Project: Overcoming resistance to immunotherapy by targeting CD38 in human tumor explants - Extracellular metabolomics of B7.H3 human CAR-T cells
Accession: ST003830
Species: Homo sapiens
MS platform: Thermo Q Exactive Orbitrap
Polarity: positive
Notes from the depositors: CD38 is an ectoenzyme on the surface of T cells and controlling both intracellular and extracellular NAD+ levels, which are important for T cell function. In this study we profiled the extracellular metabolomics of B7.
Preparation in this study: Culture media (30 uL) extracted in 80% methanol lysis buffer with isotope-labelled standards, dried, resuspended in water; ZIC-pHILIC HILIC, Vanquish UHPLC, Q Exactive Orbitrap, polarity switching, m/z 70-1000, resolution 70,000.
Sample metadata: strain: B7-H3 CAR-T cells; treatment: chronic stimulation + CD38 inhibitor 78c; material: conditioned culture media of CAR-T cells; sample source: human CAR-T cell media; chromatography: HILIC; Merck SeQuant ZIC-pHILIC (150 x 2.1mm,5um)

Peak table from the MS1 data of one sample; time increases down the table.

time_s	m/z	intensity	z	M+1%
568	205.118	3.5e5	-	-
569	231.098	1.6e6	-	-
569	171.017	7.7e5	-	-
569	912.798	6.8e5	-	-
569	199.072	5.1e5	-	-
569	176.103	4.5e5	-	-
569	355.004	2.7e5	-	-
569	876.880	2.5e5	2	100
569	287.096	2.2e5	-	-
569	179.082	2.2e5	-	-
569	744.975	2.0e5	-	-
570	219.134	6.8e5	-	-
570	445.093	4.5e5	-	-
570	912.865	3.8e5	-	-
570	323.084	3.6e5	-	-
570	264.119	2.4e5	-	-
570	237.196	2.2e5	-	-
570	138.055	2.2e5	-	-
571	274.103	7.3e5	-	-
571	331.060	4.5e5	-	-
571	241.155	3.5e5	-	-
571	187.144	3.3e5	-	-
571	186.160	3.1e5	-	-
571	309.065	2.8e5	-	-
571	212.105	2.5e5	-	-
571	211.038	2.3e5	-	-
571	233.124	2.2e5	-	-
571	133.069	2.2e5	-	-
571	290.269	2.0e5	-	-
572	191.066	8.6e5	-	-
572	912.601	7.5e5	-	-
572	146.980	5.4e5	-	-
572	136.076	3.1e5	-	-
572	365.198	2.6e5	-	-
572	228.111	2.5e5	-	-
572	136.087	2.2e5	-	-
572	169.134	2.1e5	-	-
573	263.087	1.7e6	1	11
573	299.135	4.1e5	-	-
573	868.367	3.4e5	-	-
573	285.069	3.1e5	-	-
573	276.196	2.6e5	-	-
573	124.040	2.4e5	-	-
573	204.111	2.2e5	-	-
573	131.163	2.1e5	-	-
574	95.060	1.6e6	-	-
574	88.076	1.2e6	-	-
574	161.129	1.2e6	-	-
574	87.044	4.8e5	-	-
574	245.077	3.1e5	-	-
574	128.954	3.0e5	-	-
574	213.087	3.0e5	-	-
574	217.082	2.6e5	-	-
574	98.060	2.1e5	-	-
576	249.096	7.9e5	-	-
576	302.098	6.9e5	-	-
576	210.087	6.2e5	-	-
576	229.082	4.1e5	-	-
576	234.108	3.4e5	-	-
576	904.198	3.3e5	-	-
576	181.109	2.7e5	-	-
576	126.066	2.6e5	-	-
576	189.087	2.6e5	-	-
576	904.575	2.6e5	-	-
576	206.114	2.5e5	-	-
576	330.123	2.3e5	-	-
576	912.531	2.3e5	-	-
576	173.056	2.1e5	-	-
577	364.122	1.2e6	-	-
577	309.129	1.2e6	-	-
577	342.140	9.0e5	-	-
577	104.113	8.6e5	-	-
577	104.095	6.3e5	-	-
577	148.097	4.2e5	-	-
577	868.868	2.4e5	-	-
577	129.074	2.3e5	-	-
577	105.074	2.2e5	-	-
577	339.103	2.2e5	-	-
577	152.071	2.2e5	-	-
577	288.119	2.1e5	-	-
578	267.098	1.1e6	-	-
578	197.104	3.3e5	-	-
578	248.124	2.7e5	-	-
578	188.055	2.6e5	-	-
578	203.104	2.3e5	-	-
579	144.077	1.2e6	-	-
579	120.045	5.9e5	-	-
579	100.087	5.1e5	-	-
579	97.029	2.6e5	-	-
579	301.150	2.5e5	-	-
579	139.050	2.3e5	-	-
580	105.104	2.2e6	-	-
580	126.055	9.2e5	-	-
580	118.065	7.1e5	-	-
580	157.074	5.8e5	-	-
580	148.114	4.8e5	-	-
580	219.098	3.8e5	-	-
580	582.272	3.1e5	-	-
580	156.084	2.8e5	-	-
580	904.700	2.1e5	-	-
580	154.086	2.0e5	-	-
581	311.095	5.7e5	-	-
581	213.048	3.9e5	-	-
581	127.039	3.4e5	-	-
581	260.062	3.3e5	-	-
581	268.093	3.1e5	-	-
581	120.081	2.7e5	-	-
581	391.174	2.6e5	-	-
581	261.121	2.5e5	-	-
581	289.079	2.5e5	-	-
583	175.119	1.7e6	-	-
583	104.136	9.1e5	-	-
583	104.119	8.5e5	-	-
583	384.115	6.3e5	-	-
583	175.108	4.3e5	-	-
583	115.095	4.1e5	-	-
583	247.165	2.4e5	-	-
584	104.079	1.5e6	-	-
584	150.014	1.3e6	-	-
584	104.096	6.8e5	-	-
584	150.076	6.7e5	-	-
584	178.071	4.1e5	-	-
584	250.051	3.5e5	-	-
584	117.066	3.1e5	-	-
584	146.165	2.4e5	-	-
584	331.965	2.0e5	-	-
584	238.045	2.0e5	-	-
585	305.145	1.3e6	1	15
585	105.113	1.2e6	-	-
585	110.057	1.1e6	-	-
585	198.088	9.1e5	-	-
585	235.129	8.9e5	-	-
585	148.052	5.4e5	-	-
585	855.687	5.1e5	-	-
585	315.154	4.3e5	-	-
585	343.190	3.8e5	-	-
585	324.068	3.7e5	-	-
585	200.201	3.1e5	-	-
585	317.145	2.6e5	-	-
585	273.065	2.0e5	-	-
586	104.098	4.8e5	-	-
586	152.082	2.9e5	-	-
586	252.108	2.4e5	-	-
587	123.075	9.6e5	-	-
587	216.063	5.7e5	-	-
587	90.091	3.3e5	-	-
587	275.072	3.1e5	-	-
588	148.053	1.7e6	-	-
588	81.045	7.8e5	-	-
588	224.067	4.3e5	-	-
588	115.075	4.1e5	-	-
588	243.074	4.1e5	-	-
588	145.051	3.9e5	-	-
588	912.664	3.1e5	-	-
590	148.065	1.9e6	-	-
590	133.105	1.1e6	-	-
590	104.080	7.2e5	-	-
590	104.136	7.0e5	-	-
590	148.110	5.7e5	-	-
590	226.038	5.2e5	-	-
590	85.028	4.1e5	-	-
590	214.099	3.4e5	-	-
590	300.130	2.5e5	-	-
590	80.049	2.4e5	-	-
590	213.094	2.2e5	-	-
591	139.098	1.2e6	-	-
591	170.042	9.4e5	-	-
591	317.083	7.0e5	-	-
591	339.065	4.9e5	-	-
591	912.598	4.6e5	-	-
591	128.107	4.2e5	-	-
591	207.124	3.0e5	-	-
592	136.064	1.9e6	-	-
592	149.058	1.3e6	-	-
592	262.051	1.0e6	-	-
592	266.109	5.6e5	-	-
592	299.036	5.1e5	-	-
592	212.005	4.3e5	-	-
592	383.041	3.6e5	-	-
592	153.071	3.2e5	-	-
592	227.103	3.0e5	-	-
592	353.119	3.0e5	-	-
592	143.082	2.8e5	-	-
592	142.123	2.6e5	-	-
592	212.085	2.6e5	-	-
592	172.061	2.6e5	-	-
592	211.056	2.6e5	-	-
593	214.091	2.0e6	-	-
593	214.059	1.2e6	-	-
593	115.087	1.0e6	-	-
593	164.092	8.7e5	-	-
593	131.034	8.0e5	-	-
593	361.059	7.1e5	-	-
593	269.026	5.5e5	-	-
593	131.047	5.1e5	-	-
593	215.114	4.1e5	-	-
593	912.799	3.6e5	-	-
593	268.111	3.4e5	-	-
593	370.004	3.3e5	-	-
593	206.055	2.9e5	-	-
593	160.074	2.7e5	-	-
593	283.122	2.7e5	-	-
593	100.112	2.5e5	-	-
593	133.097	2.4e5	-	-
593	232.093	2.3e5	-	-
594	409.193	9.2e5	1	16
594	163.098	5.6e5	-	-
594	103.058	5.3e5	-	-
594	256.093	5.0e5	-	-
594	148.040	4.0e5	-	-
594	89.071	4.0e5	-	-
594	146.044	3.8e5	-	-
594	141.066	3.6e5	-	-
594	265.097	3.4e5	-	-
594	89.055	3.1e5	-	-
594	214.006	2.9e5	-	-
594	107.065	2.7e5	-	-
594	263.124	2.6e5	-	-
594	904.572	2.4e5	-	-
594	582.272	2.1e5	-	-
595	200.103	9.0e5	-	-
595	177.100	6.3e5	-	-
595	154.050	3.7e5	-	-
595	116.107	2.4e5	-	-
595	247.092	2.3e5	-	-
596	123.040	1.2e6	-	-
596	249.144	1.1e6	-	-
596	140.082	5.4e5	-	-
596	70.065	4.5e5	-	-
596	332.193	3.8e5	-	-
596	130.098	3.6e5	-	-
596	158.093	2.7e5	-	-
596	193.134	2.5e5	-	-
598	319.161	1.1e6	-	-
598	285.119	8.2e5	-	-
598	273.003	4.8e5	-	-
598	169.134	2.7e5	-	-
598	181.097	2.5e5	-	-
598	246.156	2.4e5	-	-
599	241.129	9.8e5	-	-
599	245.077	3.5e5	-	-
599	855.934	3.3e5	-	-
599	131.118	3.2e5	-	-
599	142.098	2.5e5	-	-
600	164.067	6.3e5	-	-
600	271.140	4.1e5	-	-
600	112.112	3.0e5	-	-
600	156.066	2.6e5	-	-
600	355.010	2.3e5	-	-
600	141.051	2.1e5	-	-
601	259.140	8.7e5	-	-
601	333.028	4.2e5	-	-
601	157.061	4.1e5	-	-
601	193.983	2.9e5	-	-
601	279.119	2.3e5	-	-
601	329.061	2.2e5	-	-
602	116.034	1.9e6	-	-
602	139.055	1.5e6	-	-
602	238.092	1.1e6	-	-
602	177.062	1.0e6	-	-
602	74.024	1.0e6	-	-
602	202.071	6.7e5	-	-
602	260.074	4.7e5	-	-
602	356.155	3.7e5	-	-
602	289.052	3.4e5	-	-
602	311.034	2.8e5	-	-
602	125.038	2.4e5	-	-
602	218.114	2.3e5	-	-
603	230.114	8.5e5	-	-
603	215.018	6.9e5	-	-
603	118.065	5.3e5	-	-
603	845.499	3.2e5	-	-
603	212.064	3.0e5	-	-
603	164.056	2.6e5	-	-
603	178.071	2.5e5	-	-
603	201.087	2.5e5	-	-
603	212.022	2.5e5	-	-
603	83.022	2.1e5	-	-
603	327.076	2.1e5	-	-
603	156.027	2.0e5	-	-
603	218.150	2.0e5	-	-
605	275.087	3.8e5	-	-
605	219.098	3.1e5	-	-
605	139.012	2.6e5	-	-
606	199.991	2.4e5	-	-
607	321.093	7.3e5	-	-
607	172.116	3.7e5	-	-
607	112.051	2.4e5	-	-
607	166.060	2.2e5	-	-
607	365.055	2.1e5	-	-
608	169.097	2.1e5	-	-
609	273.119	1.6e6	1	9
609	166.063	5.1e5	-	-
609	271.104	3.5e5	-	-
610	292.103	1.2e6	1	14
610	365.105	1.2e6	-	-
610	250.092	1.1e6	1	12
610	292.027	5.4e5	-	-
610	335.156	4.5e5	-	-
610	314.009	3.7e5	-	-
610	287.110	3.2e5	-	-
610	128.954	2.8e5	-	-
610	324.059	2.3e5	-	-
612	234.108	6.6e5	-	-
613	855.749	4.1e5	-	-
613	172.072	3.9e5	-	-
613	901.798	2.4e5	-	-
614	166.064	6.2e5	-	-
614	148.072	3.4e5	-	-
614	273.130	2.1e5	-	-
615	298.101	1.2e6	-	-
615	168.113	7.3e5	-	-
615	314.075	2.9e5	-	-
615	166.015	2.6e5	-	-
615	192.033	2.4e5	-	-
616	302.098	1.8e6	1	15
616	263.135	1.2e6	1	8
616	210.035	1.2e6	-	-
616	188.053	9.1e5	-	-
616	275.135	8.7e5	-	-
616	175.083	6.6e5	-	-
616	244.048	5.4e5	-	-
616	383.084	4.9e5	-	-
616	300.645	4.0e5	-	-
616	190.082	3.7e5	-	-
616	269.048	3.3e5	-	-
616	370.004	2.7e5	-	-
616	212.165	2.1e5	-	-
616	391.986	2.0e5	-	-
617	255.047	5.9e5	-	-
617	167.068	5.2e5	-	-
617	277.029	3.6e5	-	-
617	170.118	2.8e5	-	-
617	123.055	2.6e5	-	-
617	348.022	2.6e5	-	-
618	205.082	1.9e6	1	8
618	270.045	1.4e6	-	-
618	360.150	5.4e5	-	-
618	176.056	4.3e5	-	-
618	192.068	3.7e5	-	-
618	320.034	3.6e5	-	-
618	245.113	3.5e5	-	-
620	248.124	1.0e6	-	-
620	166.079	8.8e5	-	-
620	262.038	7.0e5	-	-
621	86.096	6.1e5	-	-
621	320.109	2.8e5	-	-
621	912.733	2.3e5	-	-
621	912.598	2.0e5	3	93
621	261.121	2.0e5	-	-
621	247.129	2.0e5	-	-
622	236.998	2.9e5	-	-
622	294.130	2.3e5	-	-
623	176.067	2.2e6	-	-
623	298.053	1.4e6	-	-
623	144.982	1.1e6	-	-
623	364.122	8.3e5	1	15
623	226.180	2.4e5	-	-
623	200.165	2.0e5	-	-
624	332.109	3.2e5	-	-
624	303.082	3.0e5	-	-
625	342.139	5.8e5	-	-
625	174.998	3.7e5	-	-
625	284.197	3.7e5	-	-
625	170.056	3.1e5	-	-
625	156.987	3.0e5	-	-
625	235.056	2.1e5	-	-
627	255.009	5.5e5	-	-
627	338.119	5.1e5	-	-
627	210.061	3.3e5	-	-
627	188.067	2.8e5	-	-
627	451.008	2.1e5	-	-
628	191.066	6.9e5	-	-
628	170.045	2.4e5	-	-
628	855.937	2.4e5	-	-
628	309.166	2.0e5	-	-
629	275.087	1.5e6	1	10
629	231.098	1.2e6	1	11
629	74.024	3.7e5	-	-
629	290.123	3.3e5	-	-
629	289.151	2.6e5	-	-
629	912.801	2.4e5	-	-
629	213.048	2.4e5	-	-
629	318.129	2.2e5	-	-
629	257.077	2.1e5	-	-
629	268.103	2.1e5	-	-
630	317.145	5.5e5	-	-
630	170.081	3.6e5	-	-
630	154.044	3.2e5	-	-
630	127.087	2.5e5	-	-
630	134.118	2.3e5	-	-
631	190.108	1.2e6	-	-
631	278.087	9.9e5	-	-
631	319.008	3.4e5	-	-
631	306.977	3.0e5	-	-
631	300.969	2.5e5	-	-
632	284.995	1.6e6	-	-
632	296.098	9.9e5	-	-
632	172.108	7.2e5	-	-
632	525.021	5.4e5	-	-
